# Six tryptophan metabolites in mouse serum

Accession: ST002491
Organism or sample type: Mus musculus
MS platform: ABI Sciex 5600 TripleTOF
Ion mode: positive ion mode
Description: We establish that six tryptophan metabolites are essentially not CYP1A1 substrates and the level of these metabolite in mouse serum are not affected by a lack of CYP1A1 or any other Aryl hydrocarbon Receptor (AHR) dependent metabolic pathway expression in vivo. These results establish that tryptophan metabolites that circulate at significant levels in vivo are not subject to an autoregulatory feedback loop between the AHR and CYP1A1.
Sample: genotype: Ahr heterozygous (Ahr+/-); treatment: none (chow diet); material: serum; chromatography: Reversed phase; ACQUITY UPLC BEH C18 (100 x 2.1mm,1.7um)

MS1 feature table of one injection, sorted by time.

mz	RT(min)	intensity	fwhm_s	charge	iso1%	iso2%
392.290	7.04	1.9e2	28	-	-	-
173.079	7.04	1.9e2	39	-	-	-
72.937	7.04	1.6e2	36	-	-	-
163.075	7.04	1.6e2	36	-	-	-
71.929	7.04	1.6e2	39	-	-	-
329.157	7.04	1.6e2	39	-	-	-
327.143	7.04	1.4e2	31	-	-	-
735.431	7.04	1.3e2	21	-	-	-
419.226	7.08	6.0e2	16	-	-	-
153.091	7.08	2.9e2	13	-	-	-
193.083	7.08	2.4e2	10	-	-	-
181.086	7.08	2.0e2	23	-	-	-
416.285	7.12	1.4e3	13	1	22	-
399.258	7.12	1.3e3	10	-	-	-
299.146	7.12	1.3e3	26	-	-	-
183.101	7.12	9.9e2	10	-	-	-
444.316	7.12	8.9e2	10	1	22	-
137.095	7.12	4.4e2	13	-	-	-
209.078	7.12	3.8e2	13	-	-	-
119.085	7.12	2.9e2	16	-	-	-
762.446	7.12	2.7e2	28	-	-	-
245.079	7.12	2.2e2	41	-	-	-
706.398	7.12	2.2e2	36	-	-	-
784.441	7.12	1.8e2	21	-	-	-
165.090	7.12	1.7e2	21	-	-	-
544.665	7.12	1.6e2	16	3	100	-
123.080	7.12	1.3e2	18	-	-	-
642.870	7.17	4.7e2	18	2	111	-
319.127	7.17	4.5e2	16	-	-	-
698.404	7.17	4.3e2	18	-	-	-
754.946	7.17	3.2e2	28	-	-	-
483.275	7.17	2.9e2	23	-	-	-
713.910	7.17	2.9e2	31	-	-	-
658.378	7.17	2.7e2	18	-	-	-
481.264	7.17	2.2e2	16	-	-	-
516.827	7.17	1.7e2	23	-	-	-
818.472	7.17	1.4e2	13	-	-	-
626.892	7.17	1.1e2	13	2	125	-
582.019	7.17	1.0e2	10	-	-	-
435.220	7.21	1.3e3	16	-	-	-
325.222	7.21	5.4e2	16	-	-	-
594.344	7.21	3.6e2	26	1	45	-
377.214	7.21	2.8e2	10	-	-	-
370.280	7.21	2.3e2	13	-	-	-
83.997	7.21	1.5e2	119	-	-	-
873.505	7.21	1.4e2	26	-	-	-
82.996	7.21	9.9e1	41	-	-	-
943.558	7.25	4.0e2	41	-	-	-
886.013	7.25	2.3e2	16	2	117	-
457.201	7.25	2.3e2	10	-	-	-
692.415	7.25	1.4e2	26	-	-	-
755.437	7.25	1.2e2	18	-	-	-
98.961	7.25	8.1e1	23	-	-	-
267.121	7.30	1.1e3	10	-	-	-
361.183	7.30	6.6e2	13	-	-	-
698.905	7.30	5.4e2	18	-	-	-
753.939	7.30	5.3e2	16	2	130	-
290.196	7.30	3.4e2	16	-	-	-
245.137	7.30	3.2e2	18	-	-	-
309.131	7.30	2.5e2	31	-	-	-
117.934	7.30	1.7e2	80	-	-	-
847.477	7.30	1.6e2	18	-	-	-
889.021	7.30	1.2e2	18	-	-	-
55.934	7.30	1.2e2	132	-	-	-
441.116	7.34	1.1e3	8	-	-	-
649.876	7.34	7.6e2	10	1	19	-
705.415	7.34	6.1e2	34	-	-	-
383.113	7.34	4.8e2	10	-	-	-
942.049	7.34	4.7e2	18	-	-	-
824.984	7.34	4.0e2	10	-	-	-
984.569	7.34	3.9e2	16	-	-	-
619.045	7.34	3.9e2	13	-	-	-
788.459	7.34	3.9e2	13	1	50	-
997.582	7.34	3.8e2	13	-	-	-
887.514	7.34	3.7e2	18	-	-	-
538.810	7.34	3.7e2	18	-	-	-
594.845	7.34	3.5e2	16	2	45	-
657.873	7.34	3.4e2	21	-	-	-
655.395	7.34	3.3e2	18	3	65	-
881.507	7.34	3.3e2	18	-	-	-
155.107	7.34	3.3e2	18	-	-	-
831.477	7.34	3.2e2	16	-	-	-
900.527	7.34	3.2e2	26	-	-	-
576.356	7.34	2.8e2	13	-	-	-
713.409	7.34	2.7e2	41	1	58	-
128.951	7.34	2.6e2	36	-	-	-
837.478	7.34	2.4e2	23	-	-	-
941.546	7.34	2.4e2	23	-	-	-
572.861	7.34	2.3e2	18	-	-	-
627.894	7.34	2.3e2	16	-	-	-
335.022	7.34	2.3e2	13	-	-	-
190.933	7.34	1.8e2	23	-	-	-
572.362	7.34	1.8e2	28	-	-	-
872.998	7.34	1.7e2	18	-	-	-
249.110	7.34	1.3e2	18	-	-	-
194.118	7.34	1.1e2	23	-	-	-
207.098	7.34	1.1e2	13	-	-	-
488.342	7.38	8.0e2	13	-	-	-
809.471	7.38	4.5e2	16	2	142	-
463.251	7.38	4.3e2	10	-	-	-
